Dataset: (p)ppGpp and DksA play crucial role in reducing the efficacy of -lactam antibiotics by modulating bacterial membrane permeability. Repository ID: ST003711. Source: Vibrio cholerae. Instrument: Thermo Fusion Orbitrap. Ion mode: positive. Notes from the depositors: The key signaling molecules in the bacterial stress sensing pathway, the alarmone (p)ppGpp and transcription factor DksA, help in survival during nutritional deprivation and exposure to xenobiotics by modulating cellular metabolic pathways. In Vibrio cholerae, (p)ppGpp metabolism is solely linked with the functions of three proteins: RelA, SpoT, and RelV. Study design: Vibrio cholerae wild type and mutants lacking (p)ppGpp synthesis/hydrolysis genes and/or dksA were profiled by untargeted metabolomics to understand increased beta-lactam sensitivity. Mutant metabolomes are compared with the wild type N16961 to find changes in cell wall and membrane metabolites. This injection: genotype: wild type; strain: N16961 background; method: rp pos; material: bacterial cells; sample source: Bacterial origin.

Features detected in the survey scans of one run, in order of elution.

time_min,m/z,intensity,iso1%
10.57,532.384,3.2e4,-
10.57,527.236,3.1e4,-
10.57,301.217,2.3e4,-
10.57,433.193,2.0e4,-
10.57,307.227,1.5e4,-
10.57,136.954,1.2e4,-
10.60,691.305,5.3e4,34
10.60,415.106,5.2e4,-
10.60,685.436,3.6e4,55
10.60,429.162,3.5e4,-
10.60,399.205,3.2e4,-
10.60,417.216,3.1e4,-
10.60,421.200,2.6e4,-
10.60,514.109,2.5e4,-
10.60,431.231,2.5e4,-
10.60,425.135,2.1e4,-
10.60,640.624,2.0e4,-
10.60,267.033,1.9e4,-
10.60,433.156,1.9e4,-
10.60,639.575,1.8e4,-
10.60,419.118,1.7e4,-
10.60,732.517,1.6e4,-
10.63,553.390,5.2e4,34
10.63,257.190,3.1e4,-
10.63,383.156,2.6e4,-
10.63,417.103,1.9e4,-
10.63,615.496,1.7e4,-
10.63,269.190,1.5e4,-
10.63,267.268,1.4e4,-
10.63,658.525,1.4e4,-
10.66,369.231,4.6e4,-
10.66,393.297,3.4e4,-
10.66,506.197,3.0e4,-
10.66,245.190,2.3e4,-
10.66,353.266,2.2e4,-
10.66,285.185,1.7e4,-
10.66,936.298,1.2e4,-
10.69,217.159,4.4e4,-
10.69,253.216,4.2e4,-
10.69,168.980,3.4e4,-
10.69,269.212,3.2e4,-
10.69,514.443,2.9e4,-
10.69,523.361,2.0e4,-
10.69,480.309,1.7e4,-
10.69,341.266,1.7e4,-
10.69,551.504,1.4e4,-
10.69,273.185,1.3e4,-
10.69,113.060,1.2e4,-
10.72,410.050,4.3e4,-
10.72,285.221,2.2e4,-
10.72,247.206,2.1e4,-
10.72,679.598,1.9e4,-
10.75,401.341,4.2e4,-
10.75,275.237,3.1e4,-
10.75,153.091,1.1e4,-
10.78,318.264,2.7e4,-
10.78,751.852,2.5e4,-
10.78,737.496,2.1e4,-
10.78,237.221,1.9e4,-
10.78,410.719,1.7e4,-
10.78,256.235,1.6e4,-
10.78,367.336,1.6e4,-
10.78,120.020,1.2e4,-
10.78,950.975,1.1e4,-
10.81,388.355,2.1e4,-
10.81,762.401,1.8e4,-
10.81,737.177,1.7e4,-
10.81,331.227,1.5e4,-
10.81,730.451,1.4e4,-
10.81,100.112,1.1e4,-
10.84,749.866,2.8e4,-
10.84,316.285,2.8e4,-
10.84,265.253,2.4e4,-
10.84,746.428,1.9e4,-
10.84,738.496,1.8e4,-
10.84,753.170,1.6e4,-
10.84,537.535,1.1e4,-
10.84,549.488,1.0e4,-
10.87,358.701,5.2e4,39
10.87,514.651,3.2e4,-
10.87,318.300,1.9e4,-
10.87,603.535,1.3e4,-
10.87,328.321,1.2e4,-
10.87,177.164,9.8e3,-
10.90,414.321,4.9e4,-
10.90,438.786,4.0e4,-
10.90,771.487,3.8e4,-
10.90,460.800,3.8e4,-
10.90,416.773,3.8e4,-
10.90,810.557,3.6e4,-
10.90,681.449,2.0e4,94
10.90,343.725,1.2e4,-
10.92,343.228,4.1e4,-
10.92,697.354,3.3e4,-
10.92,327.252,2.6e4,-
10.92,447.171,2.0e4,-
10.92,245.051,1.7e4,-
10.92,764.541,1.3e4,-
10.92,564.482,1.2e4,-
10.95,372.293,4.8e4,-
